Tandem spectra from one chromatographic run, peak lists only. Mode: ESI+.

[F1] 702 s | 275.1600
105.0766:7 107.0853:9 135.0611:8 149.1227:11 153.0710:75 169.0106:23 191.0719:5 201.1692:6 205.0857:13 215.1251:12 217.1848:11 219.1250:18 229.1778:49 231.1873:7 233.1698:16 247.1735:11 257.1653:100 257.8967:8

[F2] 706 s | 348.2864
140.1349:21 149.0452:14 182.0400:9 209.2037:9 210.1659:6 211.1654:8 233.1635:9 235.2759:18 288.2076:10 289.2038:11 290.2413:7 292.3308:12 302.2224:14 306.2423:9 312.3315:12 320.2544:12 330.2321:100 331.2236:34

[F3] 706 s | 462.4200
140.1079:8 141.1122:5 321.3226:12 322.3336:26 323.3854:5 348.3540:45 349.3363:100 350.2983:24 444.4629:4

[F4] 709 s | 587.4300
124.0700:21 139.0967:3 195.0262:5 196.1480:100 196.8286:7 199.2035:3 210.2460:3 211.1762:3 392.2913:8 473.4560:5 474.4777:17 475.4361:9 527.3438:5 529.3982:3 555.4144:3 569.6390:8 570.5127:26 578.9975:9

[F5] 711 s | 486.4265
140.1234:14 301.2941:3 319.0748:4 347.2905:24 348.2971:3 369.2980:3 373.3771:8 374.3222:100 375.2287:6 423.3740:5 426.3586:4 428.3584:5 451.2978:10 454.3679:6 468.2880:32 469.3264:24 474.7458:3 477.7413:3

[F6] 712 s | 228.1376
97.1272:6 135.1011:4 140.1457:5 142.0864:4 170.1304:7 182.2191:6 183.2221:15 186.1570:12 186.9941:4 192.2433:31 193.1780:50 196.1872:4 199.1831:4 200.2229:8 209.1321:14 210.1951:100 211.1746:88 212.1270:5

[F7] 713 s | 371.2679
195.1618:9 231.2025:13 255.1659:21 269.2275:25 287.2487:10 297.3554:17 311.3384:21 313.3061:17 315.1271:80 325.2461:20 327.3331:12 329.1529:16 335.2366:10 339.3485:17 343.3042:10 353.3013:100 354.2677:18 355.2126:11

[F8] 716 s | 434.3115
102.1276:100 140.1423:2 151.0723:4 376.2582:13

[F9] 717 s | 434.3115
102.1181:75 300.3699:7 322.1935:6 332.2767:15 333.3304:9 334.3426:6 350.3325:13 358.3841:5 360.3419:8 364.2980:11 374.1786:7 375.2647:6 376.3387:57 377.3855:16 378.2200:15 398.3712:16 416.3735:100 417.2896:25

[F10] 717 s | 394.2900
140.1427:4 181.8661:3 215.0482:3 236.7623:3 239.1974:20 264.7217:4 273.3428:3 273.8513:3 281.1952:8 282.2016:32 308.1964:17 309.1989:48 310.2020:100 376.1861:3 376.2493:65

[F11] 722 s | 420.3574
88.0971:100 201.1518:2 281.2168:7 293.2234:3 308.2826:5 318.2966:3 333.2859:22 334.2952:6 360.3018:4 362.2738:4 364.0877:3 374.3084:3 376.3394:2 390.4267:5 401.3632:3 402.2962:31 403.3173:10 405.2910:5

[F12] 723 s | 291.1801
149.0144:14 151.0747:7 163.0891:7 169.0899:36 179.1028:23 193.0525:11 203.1207:6 207.1552:5 217.1447:6 221.1402:27 233.1314:7 234.2725:7 235.0935:93 245.1678:15 255.1838:6 263.1907:14 272.2888:8 273.1705:100

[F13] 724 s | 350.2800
149.1149:10 184.1637:23 238.2574:4 265.2778:4 266.3053:8 278.3039:4 290.3490:8 292.2642:8 293.2649:4 294.1505:5 304.3092:8 308.3412:5 314.3740:5 315.2755:4 322.3291:7 332.2911:100 333.3738:65 335.3053:4

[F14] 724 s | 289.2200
135.0801:13 139.1113:6 149.0593:100 167.1063:17 173.0953:7 175.1113:7 187.1111:15 189.1270:6 201.1268:9 203.1424:6 205.1208:6 215.1425:11 219.1010:12 231.1374:80 233.1163:10 243.1737:28 271.1686:21 271.2050:10

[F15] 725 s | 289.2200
135.0109:3 149.0238:12 167.0991:16 171.1062:4 201.0231:4 203.1636:4 215.0956:8 219.1049:7 227.1713:18 229.1478:4 231.1164:35 233.1068:12 243.1294:12 245.1898:6 247.1783:3 261.1269:6 271.1944:100 271.8426:7

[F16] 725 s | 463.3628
128.0038:8 140.1432:59 143.8967:9 152.9389:9 167.0571:10 178.0133:7 197.1144:15 270.9763:9 309.2387:44 351.2364:51 352.2435:100 362.1627:11 376.2802:11 377.2629:12 394.3282:25 446.2195:29

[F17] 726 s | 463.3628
309.3850:9 332.2825:9 350.3799:25 351.3012:78 352.2885:71 376.3344:85 377.4129:99 391.3153:14 394.3817:32 405.3445:15 406.3249:20 407.8003:28 408.4589:12 429.4035:10 432.4089:15 445.4311:20 446.3681:100 447.4181:43

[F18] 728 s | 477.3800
102.0915:2 102.1276:100 211.1295:2 323.2547:6 365.2529:16 376.2590:4 477.3776:99

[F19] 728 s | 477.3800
102.0964:35 173.0894:5 211.1279:5 323.2929:22 364.3586:9 365.3065:100 375.2638:5 376.2566:28 377.3175:16 378.3666:4 390.3135:8 417.2910:6 419.4364:5 442.3401:7 445.3802:4 458.4926:4 459.4219:23 460.3463:18

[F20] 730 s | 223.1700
109.0749:7 123.0764:10 127.1309:6 137.1716:7 139.0826:6 147.1640:13 149.1641:9 153.0641:21 165.0929:22 166.1004:16 167.0988:22 177.0977:17 179.1602:7 181.1646:7 187.1225:10 195.2498:7 205.1796:100 207.0121:8

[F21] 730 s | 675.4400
109.1016:3 131.0702:3 133.0856:33 137.0596:3 140.1432:8 155.0701:3 177.1115:8 195.1229:3 227.2001:100 243.1228:4 283.2743:3 284.2778:3 287.1476:3 300.2771:23 331.1742:4 376.2585:6 562.3605:3 599.5457:5

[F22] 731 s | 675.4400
227.2047:27 283.3182:3 300.3712:4 487.9492:25 536.4940:4 562.5202:9 563.5261:13 570.0587:3 603.6110:3 614.1421:4 615.3541:4 643.5244:3 645.7616:3 646.7651:3 647.8171:6 657.7730:13 658.5924:85 667.0452:100

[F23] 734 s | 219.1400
95.0855:1 96.0888:1 97.0647:4 121.0281:1 135.0801:3 145.0645:2 147.0801:1 149.0594:24 149.0962:1 149.1326:1 163.0751:1 163.1478:1 173.0957:7 177.0908:2 177.1270:1 191.1064:2 201.1269:14 219.1374:100

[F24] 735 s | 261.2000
135.0672:8 139.0098:8 149.0907:36 163.1836:5 173.1727:3 175.1745:4 177.1237:7 187.1256:15 191.1487:12 201.2220:6 203.1618:14 205.1230:16 215.2177:8 217.1909:8 219.1424:5 233.1626:12 243.1718:100 243.9709:3

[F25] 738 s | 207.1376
95.1080:19 109.1027:43 121.1457:6 123.0905:64 124.0574:12 124.9165:5 137.0648:52 138.1189:5 149.1827:24 151.1319:68 163.1421:6 175.0768:3 179.1706:15 189.1664:100

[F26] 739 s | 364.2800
88.0993:7 149.0591:8 154.1758:5 195.1580:5 266.1288:9 290.2096:13 291.2243:6 304.2649:4 306.2479:6 308.2502:12 318.2702:7 322.2813:5 328.3136:5 329.1904:4 332.2825:8 345.2759:9 346.2939:100 347.2404:33

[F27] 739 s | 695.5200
140.1431:19 474.3894:2 540.3872:3 629.4842:3 661.5112:100 695.5195:19

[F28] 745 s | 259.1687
137.0390:14 149.0191:100 161.0949:7 162.0414:6 163.1307:8 175.1165:14 185.1691:17 187.1053:7 189.0791:24 199.1436:19 201.1369:23 203.0852:66 203.8333:8 213.1579:9 215.1736:10 217.1365:44 231.2383:33 241.1546:81

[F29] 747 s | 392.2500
207.1122:2 290.1838:2 306.1812:3 307.1845:7 308.1964:100 374.2431:50 392.2534:52

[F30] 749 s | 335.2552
119.0685:4 123.0882:4 217.1880:4 219.1590:2 223.1013:4 233.1439:6 265.1497:42 265.7773:3 277.2434:3 279.2302:2 289.1993:3 293.2807:2 299.3040:4 303.2847:58 317.2168:100 318.2753:3

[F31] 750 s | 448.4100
140.1215:52 300.3198:12 309.3141:51 335.3521:6 336.3441:100 337.1671:3 346.3615:4 390.3374:29 392.3494:6 402.4175:2 412.2936:3 420.4549:17 430.3702:16 431.3130:10

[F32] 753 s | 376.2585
209.1506:6 210.0383:3 221.1681:3 230.9510:8 234.1433:3 274.2945:3 275.1820:5 290.2633:2 293.3052:77 302.2774:39 316.2279:5 320.2621:5 334.3006:4 341.2630:3 344.2542:6 348.3494:3 358.3012:100 359.2190:6

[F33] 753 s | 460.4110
140.0838:9 321.2979:27 347.3318:6 348.3822:100 403.2544:2 404.2757:8 442.3481:3 443.3785:3

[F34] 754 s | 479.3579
323.2910:6 324.3097:3 365.3361:6 366.3136:16 367.3090:8 388.3836:3 392.3409:100 419.4382:6 421.4911:5 460.6834:3 461.4254:14 462.4047:5

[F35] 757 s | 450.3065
140.1055:17 309.3439:7 310.2940:14 336.3630:13 337.3018:32 338.3920:8 348.2249:23 366.3805:10 376.3051:12 377.2935:10 390.2598:6 392.3180:100 393.6550:12 394.4687:11 408.2969:6 431.4847:9 432.4282:85 433.3474:11

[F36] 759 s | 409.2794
149.1043:7 255.2423:5 287.2781:12 296.2552:58 297.2974:14 321.3099:11 335.2349:5 349.2514:14 351.3040:12 352.3495:6 353.3188:11 363.3218:15 373.3720:13 377.3334:10 390.3486:25 391.3145:100 392.2982:11 394.3458:10

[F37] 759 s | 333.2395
149.1226:6 195.1740:4 205.1775:5 211.1660:5 221.0692:3 233.1582:3 245.0580:7 255.1530:12 259.2597:3 263.0903:4 265.1126:3 273.1839:27 275.2300:5 277.0904:6 287.1969:4 297.3107:5 315.2090:100 316.1672:6

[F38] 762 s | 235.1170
109.1288:6 113.1397:7 118.1208:6 135.0688:10 138.1435:4 149.0263:16 151.1440:12 161.1803:6 163.1423:4 165.1128:28 166.9918:7 175.1758:13 177.0698:9 178.1799:9 179.0173:27 189.2136:11 192.9568:7 217.1729:100

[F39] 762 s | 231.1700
107.0490:1 109.0645:1 109.1010:9 133.0644:3 135.0801:14 147.0801:8 147.1165:1 149.0593:1 149.0957:6 161.0956:9 161.1322:1 175.1113:23 175.1476:3 189.1269:11 203.1059:2 203.1424:5 213.1268:1 231.1737:100

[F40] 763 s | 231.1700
109.0866:21 135.0327:22 147.1234:4 149.0933:11 161.0341:8 174.7856:100 189.1528:6 203.1111:5 213.1401:5

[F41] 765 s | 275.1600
135.0892:13 149.0820:22 153.0315:9 163.1276:11 177.1233:6 187.1182:9 191.1041:12 201.1477:12 203.1756:6 205.0525:16 215.1464:9 217.1735:15 219.1073:58 229.1196:22 231.2576:12 233.1202:18 247.1519:11 257.1474:100

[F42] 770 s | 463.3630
323.3319:6 349.3043:13 350.3893:20 351.3320:11 376.3178:100 377.3585:4 390.3370:10 403.2810:8 405.3499:12 407.2685:9 418.3826:22 419.3303:5 427.4087:5 431.3071:5 444.4553:16 445.3975:66 446.2786:28 454.8431:27

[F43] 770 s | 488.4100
140.1431:12 141.1467:1 263.7331:1 300.2771:29 300.7787:9 334.2708:1 376.2629:4 460.4113:5 461.4133:1 486.4240:2 488.4043:100

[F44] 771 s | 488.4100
140.1096:9 301.3335:3 334.2500:4 348.4013:5 349.3303:5 374.3448:5 375.3386:14 376.3045:100 377.3235:11 431.7089:3 460.5163:5 470.4101:4 471.2656:6

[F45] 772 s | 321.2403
95.0854:22 107.0853:12 109.1009:63 111.0802:8 121.1009:21 123.0801:14 123.1165:28 125.0958:8 135.1163:11 137.0957:13 137.1319:11 139.1112:10 149.0591:18 149.1320:16 151.1478:10 209.1505:17 302.2467:10 321.2389:100

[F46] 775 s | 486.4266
140.1430:22 149.0228:3 217.0848:1 235.0963:2 347.2909:6 373.3068:3 374.3017:11 383.1119:7 469.1845:9 486.4264:100

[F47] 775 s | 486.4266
140.1722:7 301.0035:4 347.3407:15 348.3271:4 373.3831:5 374.3467:60 375.2895:6 428.4496:2 430.7334:14 469.1989:100 470.1386:3 477.5198:7

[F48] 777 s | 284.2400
123.1564:5 154.1529:10 186.2400:11 200.1621:5 210.1396:5 223.1588:5 224.2389:7 226.2007:6 227.1927:4 247.2792:6 248.2658:11 249.3033:9 253.2361:6 256.2862:64 265.2770:24 266.2628:100 267.2425:57 267.8560:7

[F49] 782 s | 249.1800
135.0794:14 149.1079:12 161.1220:5 163.1477:7 175.1471:18 176.1136:6 177.1448:11 178.1364:19 179.0718:30 189.2198:10 191.0873:12 192.1563:19 193.1327:37 203.2460:9 205.1833:7 207.2227:6 230.2300:16 231.2492:100

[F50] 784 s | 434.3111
196.2354:7 279.2115:100 320.2740:4 321.0589:4 322.3066:5 332.3965:4 350.2230:4 374.3691:7 375.2957:5 376.2948:51 378.2380:8 388.3782:3 398.4250:5 399.3938:4 402.1168:7 415.3524:12 416.3449:48 417.2765:18

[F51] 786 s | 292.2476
81.0629:3 97.1197:3 110.0739:3 111.1049:4 113.0142:45 131.0738:100 135.0409:4 151.1707:11 163.1712:2 169.1321:20 170.1263:17 204.1814:3 232.1840:3 233.2562:6 247.2380:2 248.1530:2 274.3112:37 275.1273:5

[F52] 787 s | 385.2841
255.2452:6 271.2691:11 283.2395:6 296.2419:9 311.1845:19 315.3506:7 325.2690:10 327.3144:9 329.2060:10 339.2361:12 343.3427:7 349.2693:6 351.3723:6 352.4127:7 353.3498:10 366.4527:10 367.3278:100 368.3649:19

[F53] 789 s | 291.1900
109.1131:9 123.1458:4 141.0837:5 149.1216:6 151.1239:9 163.1216:4 165.1078:4 169.0997:100 169.8031:3 177.0955:6 193.1158:3 221.1749:4 233.1859:4 235.1446:11 245.2786:7 249.2285:3 263.2455:3 273.2501:43

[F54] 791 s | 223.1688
99.1146:3 109.1217:9 111.1019:5 121.0459:4 123.0619:7 125.0953:5 127.0930:4 135.0904:4 139.0356:30 147.1181:7 149.0358:7 165.1112:15 166.2148:6 167.1322:8 177.1668:16 181.1365:4 187.2245:4 205.1312:100

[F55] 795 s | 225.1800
97.1057:10 111.1081:10 123.1527:52 124.1614:6 127.1041:17 137.1545:19 141.1147:11 151.1776:21 155.1305:6 165.1798:10 167.1605:7 169.1436:10 179.2011:55 182.1959:7 183.1651:6 189.2069:11 207.2455:100 208.1796:7

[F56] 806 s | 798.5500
90.0629:14 121.0645:16 122.0679:6 131.0700:10 133.0856:100 134.0890:25 135.0900:6 147.0800:17 165.0906:17 166.0936:8 177.1116:20 178.1150:7 233.1894:33 234.1929:24 235.1958:10 277.2155:46 278.2189:37 279.2220:15

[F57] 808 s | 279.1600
109.1334:4 123.1531:4 137.1059:4 149.0638:20 151.0883:5 165.1949:5 167.1759:4 179.1683:3 181.1358:4 195.1932:7 203.1596:4 205.0810:74 209.2343:4 219.2789:4 233.2625:8 237.2540:4 243.2603:11 261.2449:100

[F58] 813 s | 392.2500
170.1410:8 207.1118:2 289.1766:2 290.1831:5 306.1800:14 307.1839:46 308.1968:100 374.2428:57 392.2496:78

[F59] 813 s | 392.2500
170.1447:2 289.2018:5 290.1882:5 306.2138:5 307.2261:18 308.2300:22 374.2943:100 375.2814:2

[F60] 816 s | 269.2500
95.0807:6 109.1295:30 123.1118:32 127.0996:34 137.0632:19 147.1329:6 149.1000:10 151.1320:6 163.1577:12 165.1759:7 177.2093:12 191.1613:23 205.1523:10 207.1931:6 223.1795:11 225.2293:7 233.2208:100 251.2290:83

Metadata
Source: Homo sapiens
Instrument: LTQ Orbitrap Velos
Sample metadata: method: lipidomics LC-MS/MS positive mode, HSS T3 column, LTQ Orbitrap Velos; treatment: mock infection; time: 0 h; material: primary human airway epithelial cells
Project: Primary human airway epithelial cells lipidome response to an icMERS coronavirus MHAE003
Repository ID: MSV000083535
